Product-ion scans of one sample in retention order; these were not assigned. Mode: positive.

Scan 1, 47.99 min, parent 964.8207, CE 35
907.888 1.00
903.004 0.68
947.430 0.50

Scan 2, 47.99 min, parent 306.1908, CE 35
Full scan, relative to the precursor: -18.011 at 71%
288.197 1.00
289.110 0.66
243.173 0.36
265.036 0.29
260.954 0.19
224.877 0.13
246.290 0.13
168.874 0.12
259.807 0.10
223.150 0.07
182.853 0.07
275.030 0.07
175.224 0.07
164.919 0.06

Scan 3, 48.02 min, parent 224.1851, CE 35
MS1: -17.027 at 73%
207.036 1.00
182.917 0.91
208.136 0.14

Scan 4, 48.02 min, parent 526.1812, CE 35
507.857 1.00
466.879 0.69
423.458 0.43
344.237 0.41
487.941 0.40
438.881 0.39
349.333 0.38
466.057 0.36
481.091 0.31
488.954 0.27
511.237 0.25
517.341 0.23
463.825 0.22
221.069 0.21

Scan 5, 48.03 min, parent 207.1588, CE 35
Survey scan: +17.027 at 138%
151.009 1.00
133.047 0.55
145.036 0.27
89.003 0.23
189.084 0.10

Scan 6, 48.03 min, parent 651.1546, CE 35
271.021 1.00
519.252 0.54
565.039 0.05

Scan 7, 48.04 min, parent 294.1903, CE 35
248.947 1.00
276.129 0.21
230.746 0.13
253.005 0.09
276.955 0.08
258.937 0.06
258.234 0.05
173.046 0.04

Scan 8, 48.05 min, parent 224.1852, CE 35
207.095 1.00
182.926 0.80
208.140 0.14
200.796 0.06

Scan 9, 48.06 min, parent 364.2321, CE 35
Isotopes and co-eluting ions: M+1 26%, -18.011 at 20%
346.203 1.00
301.136 0.91
123.063 0.87
346.949 0.78
283.062 0.74
168.895 0.67
251.208 0.43
319.947 0.36
304.917 0.33
115.047 0.27
300.017 0.27
201.049 0.24
222.008 0.24
243.216 0.23

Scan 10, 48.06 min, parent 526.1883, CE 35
508.013 1.00
490.458 0.23
360.715 0.19
412.870 0.12
152.962 0.10
484.909 0.10
392.778 0.09
505.910 0.08
501.527 0.08
322.819 0.08
495.008 0.07
447.454 0.07
436.211 0.07

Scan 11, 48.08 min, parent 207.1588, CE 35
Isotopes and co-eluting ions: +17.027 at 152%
151.062 1.00
132.993 0.51
145.004 0.40
88.930 0.24
189.097 0.07

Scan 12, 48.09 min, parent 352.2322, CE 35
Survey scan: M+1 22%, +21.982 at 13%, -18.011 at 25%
334.205 1.00
288.801 0.65
113.047 0.32
122.990 0.21
254.762 0.15
290.156 0.09
131.060 0.09
335.239 0.09
125.092 0.08
269.890 0.08
179.145 0.07
328.987 0.07
235.979 0.06
141.068 0.05

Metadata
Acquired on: LTQ-FT (Thermo Fisher Scientific)
Sample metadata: blank or medium control
Data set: LC-MS analysis of parsley
Repository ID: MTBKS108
